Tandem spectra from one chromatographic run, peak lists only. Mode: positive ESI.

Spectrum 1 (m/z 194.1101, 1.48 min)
vs [> 60 %]: [135.0444]
s [25–60 %]: [107.0500]
m [5–25 %]: [90.9920	98.0622	108.0494	117.0356	134.9410	136.0503	165.8984	168.9283	185.9227	186.8949]
w [≤ 5 %]: [136.9324	172.9473]

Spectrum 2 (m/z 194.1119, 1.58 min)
vs [> 60 %]: [135.0439]
s [25–60 %]: [107.0486]
m [5–25 %]: [99.0409	136.0480	151.0920	168.9278	169.0215	174.9872	191.9335]
w [≤ 5 %]: [141.1402	158.0045	168.9798	185.8970]

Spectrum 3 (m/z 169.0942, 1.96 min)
vs [> 60 %]: [84.9586]
m [5–25 %]: [86.9520	89.9414	92.0476	98.0602	102.9686	105.0284	121.0806	122.0387	139.9763	141.9678	143.9944]
w [≤ 5 %]: [123.0133]

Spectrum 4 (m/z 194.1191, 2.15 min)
vs [> 60 %]: [107.0477	135.0446]
m [5–25 %]: [90.9767	91.0558	98.0578	105.0682	113.9635	118.9414	119.9542	124.9749	132.0629	134.9398	136.0484	152.9482	154.9310	171.9429	176.0815	179.9619	182.0635	194.1158]
w [≤ 5 %]: [99.9010]

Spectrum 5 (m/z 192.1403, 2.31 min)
vs [> 60 %]: [107.0485	135.0434]
m [5–25 %]: [84.9578	99.0038	105.0704	115.9348	118.9419	120.0826	126.9477	133.0665	148.9461	172.9105	174.0357]
w [≤ 5 %]: [98.0586	187.9410]

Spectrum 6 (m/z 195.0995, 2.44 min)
vs [> 60 %]: [107.0485	135.0434]
s [25–60 %]: [136.0494]
m [5–25 %]: [95.0494	97.9895	98.9891	108.0530	135.9084	136.9269	152.0399	156.9748	167.9144	168.9234	170.9591	174.9765	179.0365	179.0869]
w [≤ 5 %]: [121.0303	146.9017	169.1340]

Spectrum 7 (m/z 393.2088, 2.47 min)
vs [> 60 %]: [393.2070]
m [5–25 %]: [83.9287	84.0833	100.9782	115.9596	129.1012	130.1041	169.1741	172.1063	178.9348	189.8985	221.0992	252.0959	282.9105	286.9172	290.8328	302.8500	329.1829	332.8539	370.8773]
w [≤ 5 %]: [180.1035	186.9219	277.0546	285.9471	294.8979	312.8361	347.9172	355.8881]

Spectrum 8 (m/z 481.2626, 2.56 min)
vs [> 60 %]: [481.2643]
m [5–25 %]: [98.9841	120.0837	140.0662	152.0610	154.0997	265.9264	270.8654	294.1764	303.8407	305.8623	315.8810	319.8411	344.8472	382.3667	412.9120	420.3072	461.0609	478.9940]

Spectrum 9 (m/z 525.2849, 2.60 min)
vs [> 60 %]: [525.2872]
m [5–25 %]: [132.0802	194.0940	214.9138	218.1314	221.1092	234.8495	244.1279	246.9180	248.1505	251.0160	281.1193	306.9935	325.9618	326.0069	332.9758	334.9846	352.8691	356.8710	359.0424	369.2113	378.9926	402.7683	423.1255	425.8596	428.9643	464.7592	516.8337]

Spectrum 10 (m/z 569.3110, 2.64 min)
vs [> 60 %]: [569.3088]
m [5–25 %]: [86.0969	120.0772	187.9551	214.9043	240.8754	259.8640	264.1366	276.9485	278.0754	286.9872	287.0671	310.9393	313.9046	314.9613	320.3182	336.8882	337.9520	383.8860	406.9745	421.8645	433.1515	440.7883	482.8301	492.2030	495.1635	530.8245	541.7936]

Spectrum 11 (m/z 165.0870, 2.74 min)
vs [> 60 %]: [84.9597]
s [25–60 %]: [120.0796]
m [5–25 %]: [82.9592	85.9615	91.0526	94.0492	102.9692	103.0532	108.0758	121.0788	122.0600	128.9379	138.9551	143.9849	148.0986]
w [≤ 5 %]: [110.9767]

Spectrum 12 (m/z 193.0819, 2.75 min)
vs [> 60 %]: [135.0436]
s [25–60 %]: [107.0478]
m [5–25 %]: [84.9574	93.0678	99.0012	105.0705	105.9645	107.0689	108.0546	132.9225	133.0700	133.9871	136.0489	146.0567	154.9556]
w [≤ 5 %]: [90.8955	97.9911	149.0727	189.0653]

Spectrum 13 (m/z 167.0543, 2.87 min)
vs [> 60 %]: [84.9597]
m [5–25 %]: [75.0229	102.9724	103.0552	119.0639	120.0813	128.0018	151.0225]
w [≤ 5 %]: [97.9928	121.0762	151.0736]

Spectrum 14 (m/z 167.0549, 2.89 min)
vs [> 60 %]: [84.9603]
s [25–60 %]: [120.0790]
m [5–25 %]: [83.9775	95.0592	103.0534	104.0556	119.0587	120.9541	125.9841	135.0120	135.0961]
w [≤ 5 %]: [77.0365	107.0589	138.9662	151.0239]

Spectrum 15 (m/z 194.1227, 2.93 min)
vs [> 60 %]: [135.0436]
s [25–60 %]: [107.0475]
m [5–25 %]: [78.9956	104.0548	108.0519	120.9567	140.9509	144.0685	160.9243]
w [≤ 5 %]: [109.9865	132.9285]

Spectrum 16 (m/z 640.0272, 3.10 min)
vs [> 60 %]: [128.9554	220.1070	375.4049	491.7931	602.0215]
s [25–60 %]: [129.1024	143.0838	226.1536	229.1259	304.9111	324.8200	351.1870	362.8817	382.8570	391.8757	402.9119	405.1870	405.7321	406.2397	418.8667	444.9843	455.9764	522.7800	556.7731	567.3472	574.3323	577.8454	605.0637]

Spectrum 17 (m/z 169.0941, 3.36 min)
vs [> 60 %]: [84.9597]
m [5–25 %]: [85.9621	97.0657	105.0417	106.0723	108.0825	122.0877	126.9552]

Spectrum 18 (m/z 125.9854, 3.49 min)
vs [> 60 %]: [84.9593]
m [5–25 %]: [79.0453	86.9554	95.0622	95.9358	101.9482	102.9671	124.0186]

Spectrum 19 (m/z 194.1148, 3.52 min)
vs [> 60 %]: [135.0440]
s [25–60 %]: [107.0472]
m [5–25 %]: [79.0560	91.0524	97.9906	108.0540	118.0074	136.0466	153.0383	160.0579]
w [≤ 5 %]: [151.0957]

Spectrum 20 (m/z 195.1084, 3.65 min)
vs [> 60 %]: [135.0432]
s [25–60 %]: [107.0485]
m [5–25 %]: [98.0604	134.9440	136.0465	136.9616	152.9359	157.0208]
w [≤ 5 %]: [83.0834	131.9505	136.8354	174.9371]

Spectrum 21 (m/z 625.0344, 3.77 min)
vs [> 60 %]: [622.0285]
m [5–25 %]: [477.9906	540.0090	623.0298]
w [≤ 5 %]: [558.0167]

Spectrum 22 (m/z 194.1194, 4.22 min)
vs [> 60 %]: [107.0479	135.0439]
m [5–25 %]: [84.9597	113.9409	114.9165	130.9319	133.0627	134.0127	194.1154]

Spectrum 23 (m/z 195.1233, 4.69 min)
vs [> 60 %]: [135.0438]
m [5–25 %]: [91.0522	107.0489	135.9658	136.0520	136.0979	148.9535	172.9897]
w [≤ 5 %]: [85.9366	106.0515	108.0526	112.9552	125.0607	150.9398	176.9817]

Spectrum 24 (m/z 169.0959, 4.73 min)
vs [> 60 %]: [84.9588]
m [5–25 %]: [102.9694	120.9816	124.9709	125.9864	128.9503	138.0297	152.0662]

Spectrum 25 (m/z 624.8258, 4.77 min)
vs [> 60 %]: [622.0296]
m [5–25 %]: [540.0046	623.0322]
w [≤ 5 %]: [393.9688	477.9878]

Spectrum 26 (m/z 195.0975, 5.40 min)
vs [> 60 %]: [107.0486	135.0428]
m [5–25 %]: [79.0547	95.0487	121.0285	136.0455	149.0588]
w [≤ 5 %]: [108.0503	122.0288	167.0675]

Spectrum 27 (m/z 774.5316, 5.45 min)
vs [> 60 %]: [437.1928]
m [5–25 %]: [337.9293	360.1999	363.9395	418.8797	438.1990	456.8794	472.0727	505.9408	508.8718	578.9344	579.1672	594.6962	607.0134	692.9927]
w [≤ 5 %]: [158.9646	342.2161	352.8378	367.3643	437.0944	439.1924	587.8985	612.7852	614.0427	660.8828	702.9287	739.7350]

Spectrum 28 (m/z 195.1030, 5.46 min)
vs [> 60 %]: [107.0486	135.0425]
s [25–60 %]: [95.0482	121.0282]
m [5–25 %]: [91.0572	96.0521	96.9966	98.0601	123.0794	131.9705	136.0454	140.9478	149.0588	150.0628	174.9718	176.9870	181.0716]
w [≤ 5 %]: [77.0331]

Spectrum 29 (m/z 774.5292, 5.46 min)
vs [> 60 %]: [437.1929]
s [25–60 %]: [438.2018]
m [5–25 %]: [157.0877	158.0871	210.8914	224.8858	226.9574	229.0791	234.9244	295.0628	315.0429	316.8124	366.7924	366.8970	439.1978	440.8904	453.1681	548.1017	570.4774	617.8961	634.8399	637.9958	638.7271	644.0178	685.8298	690.3416	716.7855	721.9263]

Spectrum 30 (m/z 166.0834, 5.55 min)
vs [> 60 %]: [84.9595]
s [25–60 %]: [103.0550]
m [5–25 %]: [81.0687	92.0226	120.0797	122.0174	125.0703]
w [≤ 5 %]: [107.9462]

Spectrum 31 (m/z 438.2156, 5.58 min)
vs [> 60 %]: [128.9541	236.9323	303.1266]
s [25–60 %]: [145.0762	226.0991	236.1350	255.0428	259.1264	262.0748	280.9911	347.0909	378.2750]

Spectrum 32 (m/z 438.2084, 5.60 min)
vs [> 60 %]: [111.0013	166.9485	182.0604	294.1930	378.2461]
s [25–60 %]: [175.0332	205.0789	212.2384	235.1748	254.9332	268.2263	291.1218	303.1198	304.1189	305.1313	324.8549	377.2344	423.2438	436.0430]

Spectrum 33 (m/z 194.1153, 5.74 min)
vs [> 60 %]: [107.0486	135.0432]
m [5–25 %]: [83.9759	95.0479	95.0863	96.0464	113.9405	134.9881	135.9525	136.0457	137.0472	154.9809	169.1325]
w [≤ 5 %]: [85.9441]

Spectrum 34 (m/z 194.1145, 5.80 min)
vs [> 60 %]: [107.0487	135.0433]
s [25–60 %]: [194.1161]
m [5–25 %]: [118.0425]

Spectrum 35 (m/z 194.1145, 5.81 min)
vs [> 60 %]: [107.0486	135.0430]
m [5–25 %]: [84.9578	88.0129	108.0535	109.0448	112.0515	135.9250	149.0754	178.0682]

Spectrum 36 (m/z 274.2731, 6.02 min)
vs [> 60 %]: [274.2731]
m [5–25 %]: [101.0195	106.0851	147.0425	155.8787	158.9340	165.0548	171.1040	203.1017	205.1060	212.2421	257.2330	257.2675	272.2611	272.2928]

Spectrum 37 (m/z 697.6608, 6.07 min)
vs [> 60 %]: [360.3239]
m [5–25 %]: [111.0038	120.9865	158.9638	199.0746	220.9391	221.9337	226.9510	287.0325	288.9236	290.9205	300.8973	301.9593	302.9629	336.8882	342.8487	356.9032	361.3214	362.8486	423.8437	430.8811	458.8471	477.0175	480.1397	510.8079	521.0303	628.3248	648.7274]

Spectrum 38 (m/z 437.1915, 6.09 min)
vs [> 60 %]: [437.1908]
m [5–25 %]: [84.0797	86.0966	140.9692	158.9785	174.9542	181.0264	204.0628	223.1013	225.1005	265.1419	277.1777	304.1279	314.8388	366.9866	430.1263	435.1160	435.2516]

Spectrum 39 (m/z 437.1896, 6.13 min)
vs [> 60 %]: [437.1952]
m [5–25 %]: [90.9756	106.9660	128.9531	166.9418	174.0033	184.9016	200.9584	234.9102	235.0146	254.2133	314.8443	352.1240	376.2318]

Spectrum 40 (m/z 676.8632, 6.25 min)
vs [> 60 %]: [200.9529]
s [25–60 %]: [336.9216]
m [5–25 %]: [158.9573	218.9633	226.9489	252.8889	257.9369	262.9220	290.8567	301.3139	336.8655	337.0643	337.9286	364.9069	384.9424	405.1987	413.2136	414.7686	477.0120	501.3084	514.8976	516.2496	534.7107	551.1982	569.0590	603.1035	613.3444	613.4012]

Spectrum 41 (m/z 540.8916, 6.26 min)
vs [> 60 %]: [200.9510]
s [25–60 %]: [336.9289]
m [5–25 %]: [128.9537	168.0589	181.0860	198.9542	201.9530	203.1252	211.0304	230.9366	265.9559	273.1528	277.1769	294.9471	302.9065	303.9085	327.9706	346.9789	358.8925	401.1480	402.2319	407.0080	407.0479	514.8443	536.2317	538.3924	539.2567	539.3307]

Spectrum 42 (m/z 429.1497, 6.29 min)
vs [> 60 %]: [90.9766	158.9635]
m [5–25 %]: [86.0964	154.0112	191.1103	207.1428	226.9473	311.3211	314.8485	347.0119	400.1903	427.2996]
w [≤ 5 %]: [170.0191]

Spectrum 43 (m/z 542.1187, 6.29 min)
vs [> 60 %]: [200.9520]
m [5–25 %]: [128.9562	130.1577	150.0308	172.9627	203.1015	209.1112	211.0265	224.8808	236.9055	246.2429	256.2605	294.8487	306.8641	343.1309	374.8933	391.2367	403.9662	502.2197	540.5480]

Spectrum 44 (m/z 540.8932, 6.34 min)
vs [> 60 %]: [200.9520]
m [5–25 %]: [128.9494	144.0362	149.0208	158.9646	201.9550	225.0603	256.2586	290.9181	300.0747	336.9266	360.3221	367.2003	387.1938	400.8716	408.7602	539.2986]
w [≤ 5 %]: [198.9887	211.0976	216.9358	283.0555	287.0060	293.1287	362.8498	473.0987]

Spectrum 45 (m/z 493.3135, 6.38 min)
vs [> 60 %]: [493.3128]
w [≤ 5 %]: [90.9775	111.0378	155.0703	191.1052	203.0294	215.0867	218.9193	222.1053	226.1873	232.1113	242.8447	243.1172	249.1086	254.8793	259.0123	259.1116	261.1324	262.1297	301.0055	317.1662	359.2107	381.1910	429.2801	491.3037]

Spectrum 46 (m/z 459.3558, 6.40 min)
vs [> 60 %]: [459.3541]
m [5–25 %]: [184.8835	185.8936	225.1645	229.2373	310.1463	355.3018	394.2954	403.2858]

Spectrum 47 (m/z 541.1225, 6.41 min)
vs [> 60 %]: [200.9529	541.1182]
m [5–25 %]: [90.9768	132.9632	134.0950	158.9364	174.9543	223.0624	226.8783	226.9501	229.0373	256.2638	311.2946	336.9119	353.1755	361.1690	362.0178	400.2314	404.9247	446.9162	477.1551	503.3155	538.3450	539.3384]
w [≤ 5 %]: [268.8848	323.2978	334.9076	479.4538]

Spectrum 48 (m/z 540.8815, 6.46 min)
vs [> 60 %]: [200.9536]
m [5–25 %]: [81.0695	128.9511	201.9585	258.2654	278.9525	283.2540	310.9413	336.9270	337.0753	346.9814	539.2523	539.3528]
w [≤ 5 %]: [91.0502	267.9930	268.9474	272.1339	311.2994	378.9154	390.8463	404.9214]

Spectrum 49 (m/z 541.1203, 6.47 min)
vs [> 60 %]: [200.9502]
s [25–60 %]: [541.1172]
m [5–25 %]: [90.9755	115.0709	135.0008	140.0647	158.9655	166.9207	184.8855	185.8850	201.9535	221.0887	223.0776	256.2726	257.2675	311.2908	319.1739	341.2003	358.8577	377.2611	462.9738	538.1927	538.3569	539.3239]
w [≤ 5 %]: [283.0415	523.2708]

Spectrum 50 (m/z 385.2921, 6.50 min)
vs [> 60 %]: [385.2893]
s [25–60 %]: [225.0445]
m [5–25 %]: [103.0218	117.0318	128.9496	163.1447	167.0588	182.8913	207.0318	223.0620	250.1783	257.0248	281.0493	283.0241	299.0619	300.3559	318.9872	383.2779]
w [≤ 5 %]: [184.8878	226.1793	341.0761	383.1877]

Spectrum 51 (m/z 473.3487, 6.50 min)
vs [> 60 %]: [473.3443]
s [25–60 %]: [200.9468]
m [5–25 %]: [140.0706	226.9553	250.1744	315.0431	471.1900]
w [≤ 5 %]: [240.2331	249.1828	387.1863	415.2954	429.0627	431.2910	469.5301]

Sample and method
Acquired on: maXis
Study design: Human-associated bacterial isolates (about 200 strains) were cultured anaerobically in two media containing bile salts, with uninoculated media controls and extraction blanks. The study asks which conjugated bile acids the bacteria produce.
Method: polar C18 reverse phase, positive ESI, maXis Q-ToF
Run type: blank
Data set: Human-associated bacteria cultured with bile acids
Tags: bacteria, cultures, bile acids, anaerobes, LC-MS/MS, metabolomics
